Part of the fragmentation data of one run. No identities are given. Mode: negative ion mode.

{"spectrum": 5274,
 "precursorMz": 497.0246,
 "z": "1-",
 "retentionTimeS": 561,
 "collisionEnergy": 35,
 "ions": {"94.994": 582, "112.985": 999, "264.989": 760, "273.014": 735, "284.995": 567, "292.984": 626, "302.985": 774, "312.990": 759, "313.026": 580, "332.995": 538}}

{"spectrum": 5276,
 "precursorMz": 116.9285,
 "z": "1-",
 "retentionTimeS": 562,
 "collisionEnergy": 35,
 "ions": {"99.925": 999, "116.928": 616}}

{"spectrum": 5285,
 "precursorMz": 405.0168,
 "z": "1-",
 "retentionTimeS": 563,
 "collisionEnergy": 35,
 "ions": {"68.995": 186, "92.995": 160, "108.990": 165, "112.985": 206, "116.995": 175, "240.988": 999, "260.994": 771, "276.988": 181, "278.985": 239, "281.001": 455}}

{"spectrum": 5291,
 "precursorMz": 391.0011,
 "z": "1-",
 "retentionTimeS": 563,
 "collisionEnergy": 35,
 "ions": {"92.995": 285, "112.985": 284, "116.995": 286, "128.996": 283, "146.960": 285, "174.955": 442, "178.992": 291, "216.989": 752, "266.985": 999, "286.992": 311}}

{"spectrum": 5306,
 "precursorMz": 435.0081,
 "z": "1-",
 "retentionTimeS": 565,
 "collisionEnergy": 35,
 "ions": {"68.995": 309, "92.995": 366, "112.985": 396, "152.995": 999, "170.987": 318, "238.993": 352, "240.989": 506, "268.983": 307, "278.986": 314, "290.986": 555}}

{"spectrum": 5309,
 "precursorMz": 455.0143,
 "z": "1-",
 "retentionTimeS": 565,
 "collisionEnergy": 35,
 "ions": {"68.995": 364, "92.995": 424, "112.985": 550, "170.987": 354, "240.989": 383, "268.983": 390, "278.985": 332, "290.985": 999, "310.991": 437, "326.986": 345}}

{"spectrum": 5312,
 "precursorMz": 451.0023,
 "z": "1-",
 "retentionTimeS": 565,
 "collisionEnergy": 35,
 "ions": {"68.995": 349, "108.990": 350, "112.985": 442, "116.928": 487, "228.989": 349, "246.998": 999, "266.985": 378, "267.004": 745, "287.010": 605, "306.980": 395}}

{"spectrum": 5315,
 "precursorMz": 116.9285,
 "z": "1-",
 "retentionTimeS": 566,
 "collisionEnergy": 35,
 "ions": {"99.925": 999, "116.928": 593}}

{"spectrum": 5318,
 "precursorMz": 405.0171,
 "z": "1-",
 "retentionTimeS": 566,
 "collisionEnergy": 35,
 "ions": {"92.995": 145, "112.985": 143, "228.989": 131, "240.988": 999, "260.994": 717, "276.988": 145, "278.985": 182, "281.000": 377, "301.007": 134, "324.989": 140}}

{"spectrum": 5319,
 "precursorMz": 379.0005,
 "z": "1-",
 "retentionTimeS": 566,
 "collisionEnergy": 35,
 "ions": {"68.995": 559, "78.959": 999, "96.960": 691, "108.990": 426, "112.985": 544, "206.987": 465, "290.985": 930, "311.168": 951, "318.980": 632, "338.986": 593}}

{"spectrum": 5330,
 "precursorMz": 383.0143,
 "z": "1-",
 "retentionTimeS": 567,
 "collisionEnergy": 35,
 "ions": {"92.995": 244, "116.995": 273, "178.992": 256, "190.992": 587, "210.998": 332, "218.986": 624, "228.988": 252, "231.004": 277, "238.993": 999, "258.999": 553}}

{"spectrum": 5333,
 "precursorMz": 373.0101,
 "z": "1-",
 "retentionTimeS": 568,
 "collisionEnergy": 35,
 "ions": {"83.930": 174, "108.990": 104, "178.992": 136, "216.989": 161, "228.989": 999, "248.995": 557, "264.989": 138, "266.986": 250, "269.001": 217, "292.984": 85}}

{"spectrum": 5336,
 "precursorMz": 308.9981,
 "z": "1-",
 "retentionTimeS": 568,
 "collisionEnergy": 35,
 "ions": {"68.995": 90, "92.995": 100, "154.992": 84, "204.988": 999, "224.994": 203, "228.989": 88, "240.988": 97, "242.985": 98, "248.996": 85, "268.984": 83}}

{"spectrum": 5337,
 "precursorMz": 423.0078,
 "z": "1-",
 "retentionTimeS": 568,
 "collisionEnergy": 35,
 "ions": {"92.995": 299, "112.985": 326, "170.986": 292, "174.863": 266, "228.989": 293, "266.985": 320, "278.985": 999, "298.992": 404, "314.985": 385, "342.979": 372}}

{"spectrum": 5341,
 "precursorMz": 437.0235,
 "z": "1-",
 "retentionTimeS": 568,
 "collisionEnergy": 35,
 "ions": {"252.989": 70, "272.995": 90, "290.985": 59, "293.001": 43, "345.279": 42, "391.284": 999}}

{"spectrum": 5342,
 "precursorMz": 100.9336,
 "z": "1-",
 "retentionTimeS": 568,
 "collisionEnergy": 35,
 "ions": {"41.003": 50, "57.034": 100, "83.930": 670, "100.933": 999}}

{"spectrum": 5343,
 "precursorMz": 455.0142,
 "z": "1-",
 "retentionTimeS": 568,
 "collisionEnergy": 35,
 "ions": {"68.995": 328, "112.985": 552, "116.928": 347, "152.996": 350, "216.989": 375, "240.988": 463, "278.985": 330, "290.986": 999, "310.992": 439, "328.982": 355}}

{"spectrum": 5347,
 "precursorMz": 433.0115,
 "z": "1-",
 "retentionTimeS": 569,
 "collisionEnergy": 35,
 "ions": {"78.959": 373, "152.995": 999, "216.988": 163, "229.007": 222, "240.988": 294, "256.983": 146, "266.986": 139, "268.983": 178, "288.989": 167, "306.980": 178}}

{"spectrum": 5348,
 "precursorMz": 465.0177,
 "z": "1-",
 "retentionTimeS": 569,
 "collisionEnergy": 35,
 "ions": {"112.985": 798, "252.989": 999, "261.014": 629, "268.983": 473, "272.994": 822, "280.983": 723, "288.989": 458, "290.985": 758, "300.989": 956, "320.995": 547}}

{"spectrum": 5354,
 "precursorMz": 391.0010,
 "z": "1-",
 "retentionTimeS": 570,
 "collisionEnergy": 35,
 "ions": {"146.961": 264, "174.955": 418, "216.989": 465, "266.985": 793, "286.992": 337, "327.268": 278, "343.263": 331, "345.279": 999, "347.295": 303, "355.263": 302}}

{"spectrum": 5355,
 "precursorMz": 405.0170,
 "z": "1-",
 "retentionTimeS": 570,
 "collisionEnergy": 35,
 "ions": {"68.995": 116, "116.928": 127, "204.989": 119, "240.988": 999, "260.994": 666, "276.988": 150, "278.985": 252, "281.001": 421, "301.008": 128, "324.990": 121}}

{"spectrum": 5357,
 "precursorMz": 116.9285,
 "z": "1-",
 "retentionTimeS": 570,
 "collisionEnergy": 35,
 "ions": {"99.925": 999, "116.928": 560}}

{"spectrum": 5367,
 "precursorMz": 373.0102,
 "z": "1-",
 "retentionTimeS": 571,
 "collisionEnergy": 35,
 "ions": {"83.930": 200, "178.992": 151, "198.998": 89, "216.989": 116, "228.989": 999, "248.995": 622, "264.989": 103, "266.986": 227, "269.002": 254, "292.985": 89}}

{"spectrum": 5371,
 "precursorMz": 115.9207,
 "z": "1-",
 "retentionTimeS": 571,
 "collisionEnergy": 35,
 "ions": {"99.925": 999, "115.920": 541}}

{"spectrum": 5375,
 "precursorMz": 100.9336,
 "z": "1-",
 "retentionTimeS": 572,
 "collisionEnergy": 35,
 "ions": {"41.003": 36, "57.034": 82, "83.930": 659, "100.933": 999}}

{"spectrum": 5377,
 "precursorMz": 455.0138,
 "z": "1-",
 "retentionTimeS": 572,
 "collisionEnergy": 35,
 "ions": {"68.995": 265, "112.985": 467, "146.987": 297, "170.987": 323, "216.989": 299, "240.988": 303, "266.985": 264, "290.985": 999, "310.992": 461, "326.986": 362}}

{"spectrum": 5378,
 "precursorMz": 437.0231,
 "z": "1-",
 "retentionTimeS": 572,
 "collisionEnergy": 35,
 "ions": {"112.985": 255, "146.987": 226, "152.995": 224, "240.989": 295, "252.988": 805, "266.986": 236, "272.994": 999, "288.988": 258, "290.985": 437, "293.001": 504}}

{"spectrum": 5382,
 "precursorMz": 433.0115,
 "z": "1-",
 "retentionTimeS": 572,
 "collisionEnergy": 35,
 "ions": {"74.024": 265, "78.959": 383, "152.995": 999, "229.007": 202, "240.988": 359, "249.014": 155, "268.983": 312, "276.988": 181, "288.990": 251, "306.980": 161}}

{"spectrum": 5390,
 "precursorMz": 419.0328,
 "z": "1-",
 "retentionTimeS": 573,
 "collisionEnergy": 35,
 "ions": {"68.995": 297, "108.990": 287, "214.992": 468, "216.988": 352, "228.988": 446, "234.998": 791, "255.004": 999, "266.985": 415, "275.010": 498, "290.985": 453}}

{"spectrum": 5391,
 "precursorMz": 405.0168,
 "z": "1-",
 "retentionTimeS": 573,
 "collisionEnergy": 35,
 "ions": {"116.995": 131, "228.989": 122, "240.988": 999, "260.995": 715, "278.985": 194, "281.000": 490, "301.007": 132, "304.984": 130, "324.990": 150, "344.996": 116}}

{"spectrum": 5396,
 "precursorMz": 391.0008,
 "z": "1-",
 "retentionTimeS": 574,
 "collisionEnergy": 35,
 "ions": {"68.995": 233, "146.987": 192, "174.955": 284, "216.988": 633, "255.838": 210, "264.989": 188, "266.985": 999, "286.992": 340, "302.986": 250, "330.979": 200}}

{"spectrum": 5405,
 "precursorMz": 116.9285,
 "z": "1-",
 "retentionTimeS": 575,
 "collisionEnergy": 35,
 "ions": {"99.925": 999, "116.928": 576}}

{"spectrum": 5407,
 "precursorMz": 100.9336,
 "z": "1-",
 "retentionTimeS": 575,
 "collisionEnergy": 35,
 "ions": {"41.003": 29, "57.034": 56, "83.930": 614, "100.933": 999}}

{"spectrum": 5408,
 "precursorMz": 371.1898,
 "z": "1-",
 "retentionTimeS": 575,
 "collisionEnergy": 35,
 "ions": {"83.930": 121, "92.995": 46, "96.960": 999, "135.006": 43, "152.996": 53, "178.992": 50, "216.989": 43, "226.993": 47, "266.985": 49, "371.189": 326}}

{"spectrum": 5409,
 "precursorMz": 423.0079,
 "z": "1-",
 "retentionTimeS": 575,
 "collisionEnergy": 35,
 "ions": {"68.995": 269, "92.995": 350, "112.985": 274, "116.995": 291, "266.985": 428, "278.985": 999, "298.992": 475, "314.986": 369, "316.983": 270, "342.980": 265}}

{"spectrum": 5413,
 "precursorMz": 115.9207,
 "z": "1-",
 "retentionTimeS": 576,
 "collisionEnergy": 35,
 "ions": {"83.930": 49, "99.925": 999, "115.920": 523}}

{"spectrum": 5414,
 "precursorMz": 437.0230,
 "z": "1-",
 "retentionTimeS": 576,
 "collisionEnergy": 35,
 "ions": {"112.985": 300, "152.996": 288, "240.989": 325, "252.989": 866, "266.985": 304, "272.995": 999, "288.989": 221, "290.985": 395, "293.001": 498, "313.007": 224}}

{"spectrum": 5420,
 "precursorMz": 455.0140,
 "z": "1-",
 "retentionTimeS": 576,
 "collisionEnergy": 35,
 "ions": {"112.985": 440, "146.987": 455, "154.992": 313, "170.987": 300, "240.988": 453, "278.985": 408, "290.985": 999, "310.992": 386, "326.986": 341, "328.982": 619}}

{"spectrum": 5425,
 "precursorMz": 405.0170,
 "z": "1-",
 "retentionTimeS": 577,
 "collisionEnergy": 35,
 "ions": {"68.995": 107, "116.928": 109, "190.992": 93, "228.988": 98, "240.988": 999, "260.994": 691, "278.985": 142, "281.001": 473, "301.007": 114, "324.990": 151}}

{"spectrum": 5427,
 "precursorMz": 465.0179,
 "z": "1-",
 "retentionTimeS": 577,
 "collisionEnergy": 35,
 "ions": {"102.933": 520, "112.985": 734, "252.989": 851, "261.013": 735, "272.995": 625, "280.983": 751, "281.020": 552, "290.985": 554, "300.990": 999, "320.996": 658}}

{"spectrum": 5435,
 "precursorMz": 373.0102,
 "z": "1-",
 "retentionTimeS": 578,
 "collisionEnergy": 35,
 "ions": {"83.930": 228, "84.931": 101, "98.955": 86, "178.992": 159, "216.989": 102, "228.989": 999, "248.995": 661, "266.986": 111, "269.002": 211, "292.985": 85}}

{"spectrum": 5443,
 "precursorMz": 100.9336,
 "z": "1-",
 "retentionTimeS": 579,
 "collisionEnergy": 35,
 "ions": {"41.003": 32, "57.034": 79, "83.930": 703, "100.933": 999}}

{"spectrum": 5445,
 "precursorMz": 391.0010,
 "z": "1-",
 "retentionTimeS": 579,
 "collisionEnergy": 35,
 "ions": {"92.995": 163, "116.995": 149, "146.987": 144, "174.955": 252, "216.988": 348, "228.861": 185, "255.838": 244, "266.985": 999, "286.991": 236, "302.985": 184}}

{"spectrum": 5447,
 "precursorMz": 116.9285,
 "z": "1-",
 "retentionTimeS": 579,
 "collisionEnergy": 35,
 "ions": {"99.925": 999, "116.928": 587}}

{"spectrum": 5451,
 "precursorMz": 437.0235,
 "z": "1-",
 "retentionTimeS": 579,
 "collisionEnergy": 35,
 "ions": {"68.995": 225, "112.985": 202, "146.987": 204, "152.995": 232, "252.988": 934, "266.985": 206, "272.994": 999, "290.986": 342, "293.001": 564, "313.008": 293}}

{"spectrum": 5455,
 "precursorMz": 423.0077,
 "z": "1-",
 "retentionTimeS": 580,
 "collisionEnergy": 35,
 "ions": {"68.995": 208, "112.985": 209, "116.995": 245, "175.861": 217, "266.985": 256, "278.985": 999, "298.992": 608, "314.986": 230, "316.982": 211, "342.980": 225}}

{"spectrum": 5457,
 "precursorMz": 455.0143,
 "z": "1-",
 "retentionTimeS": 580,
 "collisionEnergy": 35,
 "ions": {"112.985": 320, "146.987": 299, "170.987": 317, "240.988": 337, "290.985": 999, "310.992": 612, "326.986": 302, "328.982": 406, "330.998": 287, "354.980": 281}}

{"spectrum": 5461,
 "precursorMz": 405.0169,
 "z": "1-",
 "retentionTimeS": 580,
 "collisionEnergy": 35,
 "ions": {"240.988": 999, "260.994": 685, "276.989": 104, "278.985": 127, "281.001": 508, "296.995": 111, "301.008": 135, "304.983": 105, "324.990": 109, "344.996": 93}}

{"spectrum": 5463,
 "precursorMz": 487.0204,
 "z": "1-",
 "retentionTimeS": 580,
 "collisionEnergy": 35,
 "ions": {"92.995": 355, "112.985": 379, "180.989": 294, "266.986": 375, "290.985": 398, "302.985": 999, "322.992": 747, "338.985": 375, "340.982": 431, "342.998": 476}}

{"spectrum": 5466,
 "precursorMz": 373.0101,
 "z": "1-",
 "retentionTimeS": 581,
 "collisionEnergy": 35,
 "ions": {"83.931": 286, "84.931": 108, "178.992": 130, "198.999": 109, "228.989": 999, "248.995": 756, "264.989": 96, "266.986": 126, "269.001": 248, "292.984": 86}}

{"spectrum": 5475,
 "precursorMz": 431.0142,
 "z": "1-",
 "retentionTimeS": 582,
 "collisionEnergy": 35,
 "ions": {"68.995": 715, "152.995": 930, "180.989": 906, "222.998": 797, "238.993": 733, "240.989": 698, "246.998": 908, "267.004": 999, "278.984": 721, "302.986": 774}}

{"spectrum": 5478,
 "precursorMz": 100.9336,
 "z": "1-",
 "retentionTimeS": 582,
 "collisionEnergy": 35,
 "ions": {"57.034": 64, "83.930": 683, "100.933": 999}}

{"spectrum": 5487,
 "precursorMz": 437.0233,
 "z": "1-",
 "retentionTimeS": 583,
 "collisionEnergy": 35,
 "ions": {"112.985": 197, "152.996": 223, "216.989": 174, "222.998": 160, "252.988": 763, "266.985": 208, "272.995": 999, "290.985": 227, "293.001": 523, "313.007": 213}}

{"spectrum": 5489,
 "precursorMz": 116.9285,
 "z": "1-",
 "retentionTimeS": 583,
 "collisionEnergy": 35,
 "ions": {"99.925": 999, "116.928": 595}}

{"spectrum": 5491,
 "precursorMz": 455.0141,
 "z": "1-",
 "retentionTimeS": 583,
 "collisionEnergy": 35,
 "ions": {"68.995": 197, "108.990": 247, "112.985": 290, "146.987": 251, "152.996": 200, "240.989": 316, "290.985": 999, "310.992": 422, "326.984": 252, "328.982": 335}}

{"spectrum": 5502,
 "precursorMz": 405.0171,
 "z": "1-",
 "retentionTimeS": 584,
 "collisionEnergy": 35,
 "ions": {"204.989": 100, "228.988": 82, "240.988": 999, "254.985": 97, "260.994": 756, "278.985": 94, "281.001": 401, "301.007": 124, "304.983": 101, "324.990": 95}}

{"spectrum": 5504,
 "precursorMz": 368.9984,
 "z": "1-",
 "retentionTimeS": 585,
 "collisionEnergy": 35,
 "ions": {"92.995": 205, "154.992": 263, "166.992": 195, "178.992": 999, "198.998": 223, "205.007": 387, "216.988": 926, "225.013": 284, "244.983": 634, "264.989": 428}}

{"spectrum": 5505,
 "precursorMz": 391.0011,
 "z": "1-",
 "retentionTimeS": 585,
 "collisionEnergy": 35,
 "ions": {"92.995": 165, "146.960": 167, "174.955": 233, "216.988": 510, "228.861": 214, "229.859": 144, "254.985": 167, "255.838": 346, "266.985": 999, "286.991": 264}}

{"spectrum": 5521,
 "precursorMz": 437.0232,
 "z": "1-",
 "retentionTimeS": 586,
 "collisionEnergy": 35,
 "ions": {"112.985": 173, "152.995": 179, "216.988": 169, "240.989": 172, "252.988": 866, "272.994": 999, "288.989": 170, "290.986": 187, "293.001": 492, "313.008": 204}}

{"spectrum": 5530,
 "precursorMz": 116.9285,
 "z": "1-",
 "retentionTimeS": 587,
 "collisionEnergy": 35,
 "ions": {"99.925": 999, "116.928": 589}}

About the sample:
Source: Homo sapiens
MS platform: Thermo Orbitrap Fusion Lumos Tribrid
Material: bone marrow serum
Clinical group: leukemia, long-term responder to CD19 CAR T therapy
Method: reversed-phase negative
Treatment: CD19 CAR T cell therapy
Time: day 28 after CAR T infusion
This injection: sample source: Bone marrow serum
Title: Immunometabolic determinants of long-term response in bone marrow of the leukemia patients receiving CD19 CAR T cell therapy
